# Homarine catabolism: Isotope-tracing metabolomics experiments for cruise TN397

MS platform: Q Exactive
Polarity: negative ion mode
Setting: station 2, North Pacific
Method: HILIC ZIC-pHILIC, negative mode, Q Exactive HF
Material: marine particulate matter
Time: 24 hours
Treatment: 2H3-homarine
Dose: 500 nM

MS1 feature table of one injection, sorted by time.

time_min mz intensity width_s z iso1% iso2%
24.16 126.038 6.7e4 9 - - -
24.17 114.019 4.0e5 34 - - -
24.17 94.029 3.6e5 24 - - -
24.17 172.051 6.1e4 51 - - -
24.17 99.988 5.4e4 16 - - -
24.17 184.072 5.4e4 8 - - -
24.17 115.006 5.0e4 10 - - -
24.17 146.054 4.8e4 10 - - -
24.17 185.046 4.4e4 31 - - -
24.19 190.918 4.5e4 18 - - -
24.20 123.019 3.4e5 33 - - -
24.20 186.078 6.4e4 20 - - -
24.20 114.030 5.8e4 12 - - -
24.20 226.872 5.0e4 17 - - -
24.20 198.052 4.5e4 21 - - -
24.22 121.029 2.9e5 12 - - -
24.22 106.016 6.4e4 18 - - -
24.22 66.017 5.8e4 11 - - -
24.22 171.041 5.4e4 10 - - -
24.23 84.019 3.3e5 81 - - -
24.23 192.077 5.3e4 23 - - -
24.23 87.027 4.9e4 18 - - -
24.23 153.041 4.3e4 16 - - -
24.25 132.029 5.3e4 14 - - -
24.25 165.066 5.2e4 6 - - -
24.25 158.046 4.9e4 27 - - -
24.26 109.023 4.6e4 24 - - -
24.26 117.003 4.1e4 20 - - -
24.28 61.009 1.5e5 51 - - -
24.30 141.030 2.2e5 31 - - -
24.30 61.036 8.3e4 28 - - -
24.30 119.060 4.3e4 14 - - -
24.31 127.050 3.0e5 51 - - -
24.33 124.003 6.8e4 12 - - -
24.33 143.071 5.6e4 21 - - -
24.34 98.043 5.0e4 46 - - -
24.34 112.027 4.4e4 8 - - -
24.36 114.038 4.7e4 6 - - -
24.37 61.017 3.9e5 13 - - -
24.39 142.025 6.6e4 22 - - -
24.39 138.038 5.5e4 37 - - -
24.39 147.056 4.7e4 21 - - -
24.39 151.014 4.6e4 14 - - -
24.39 99.044 4.5e4 18 - - -
24.39 157.025 4.5e4 13 - - -
24.40 153.030 1.6e5 69 - - -
24.40 61.027 7.8e4 15 - - -
24.42 166.062 2.9e5 59 - - -
24.42 135.030 1.6e5 75 - - -
24.42 169.061 5.7e4 60 - - -
24.42 199.062 5.1e4 18 - - -
24.42 104.034 5.0e4 21 - - -
24.43 115.014 2.0e5 50 - - -
24.43 219.088 5.6e4 10 - - -
24.43 127.039 5.0e4 99 - - -
24.43 114.055 4.8e4 19 - - -
24.45 135.944 4.3e4 11 - - -
24.46 158.046 6.4e4 10 - - -
24.46 221.068 5.2e4 22 - - -
24.46 157.061 5.1e4 22 - - -
24.50 61.115 2.4e5 9 - - -
24.50 144.029 6.1e4 51 - - -
24.50 100.022 5.7e4 18 - - -
24.51 114.030 5.2e4 25 - - -
24.53 94.029 4.0e5 32 - - -
24.53 116.024 2.1e5 87 - - -
24.53 85.040 1.7e5 63 - - -
24.53 124.014 1.0e5 31 - - -
24.54 127.050 3.5e5 31 - - -
24.54 151.051 1.9e5 69 - - -
24.56 68.024 5.7e4 42 - - -
24.56 214.082 5.6e4 7 - - -
24.57 123.019 3.8e5 45 - - -
24.57 61.027 9.0e4 13 - - -
24.57 97.011 5.0e4 12 - - -
24.59 101.035 2.6e5 84 - - -
24.59 99.027 8.5e4 52 - - -
24.59 132.029 6.0e4 22 - - -
24.59 115.029 5.5e4 8 - - -
24.59 64.018 5.3e4 8 - - -
24.59 207.953 4.8e4 40 - - -
24.60 99.055 8.3e4 52 - - -
24.60 135.067 7.2e4 49 - - -
24.60 117.030 6.2e4 47 - - -
24.60 184.072 4.6e4 18 - - -
24.62 144.019 4.2e4 18 - - -
24.62 115.006 4.1e4 7 - - -
24.66 79.029 1.2e5 44 - - -
24.68 150.030 2.9e5 75 - - -
24.68 143.045 1.5e5 58 - - -
24.70 61.001 4.3e5 16 - - -
24.70 120.019 2.6e5 75 - - -
24.70 102.055 9.2e4 67 - - -
24.70 195.052 6.2e4 30 - - -
24.70 200.058 6.1e4 18 - - -
24.70 112.027 5.9e4 17 - - -
24.70 223.083 5.8e4 17 - - -
24.70 172.007 5.5e4 7 - - -
24.70 123.008 5.1e4 20 - - -
24.70 70.029 4.7e4 12 - - -
24.70 117.003 4.2e4 5 - - -
24.71 102.019 2.1e5 53 - - -
24.71 128.034 1.6e5 68 - - -
24.71 209.068 8.0e4 55 - - -
24.71 118.004 4.7e4 9 - - -
24.73 109.003 1.1e5 58 - - -
24.73 111.988 6.5e4 43 - - -
24.73 75.019 6.4e4 37 - - -
24.73 153.041 6.0e4 22 - - -
24.73 186.078 5.1e4 23 - - -
24.73 76.969 4.3e4 9 - - -
24.74 105.045 4.6e5 6 - - -
24.74 112.039 2.2e5 71 - - -
24.74 206.068 7.8e4 8 - - -
24.74 151.025 5.5e4 5 - - -
24.76 192.041 5.2e4 20 - - -
24.77 67.029 2.5e5 75 - - -
24.79 100.022 4.7e4 9 - - -
24.80 61.036 8.8e4 15 - - -
24.82 96.044 7.2e4 31 - - -
24.82 216.089 6.2e4 45 - - -
24.82 192.078 4.9e4 11 - - -
24.83 84.008 3.8e5 72 - - -
24.83 106.016 6.2e4 33 - - -
24.83 123.008 6.0e4 8 - - -
24.85 129.030 2.7e5 78 - - -
24.85 94.004 2.4e5 51 - - -
24.85 96.019 1.4e5 42 - - -
24.85 232.084 6.5e4 71 - - -
24.85 199.170 4.2e4 7 - - -
24.86 98.035 2.9e5 81 - - -
24.86 127.014 1.5e5 51 - - -
24.86 139.014 1.2e5 36 - - -
24.86 112.014 1.1e5 50 - - -
24.86 142.025 6.5e4 13 - - -
24.86 176.057 6.3e4 9 - - -
24.86 221.068 5.8e4 18 - - -
24.86 219.089 4.5e4 10 - - -
24.86 158.046 4.5e4 9 - - -
24.88 119.024 4.8e5 80 - - -
24.88 152.046 4.6e5 77 - - -
24.88 138.030 3.9e5 72 - - -
24.88 139.050 3.6e5 74 - - -
24.88 110.024 2.8e5 54 - - -
24.88 126.030 2.3e5 74 - - -
24.88 102.019 2.1e5 13 - - -
24.88 126.019 1.4e5 66 - - -
24.88 172.062 6.1e4 5 - - -
24.90 61.017 4.1e5 6 - - -
24.90 97.003 2.0e5 68 - - -
24.90 169.061 4.6e4 9 - - -
24.91 84.044 4.5e4 9 - - -
24.93 125.054 4.5e4 8 - - -
24.94 141.030 2.4e5 39 - - -
24.96 135.019 2.1e5 68 - - -
24.97 61.004 8.7e4 7 - - -
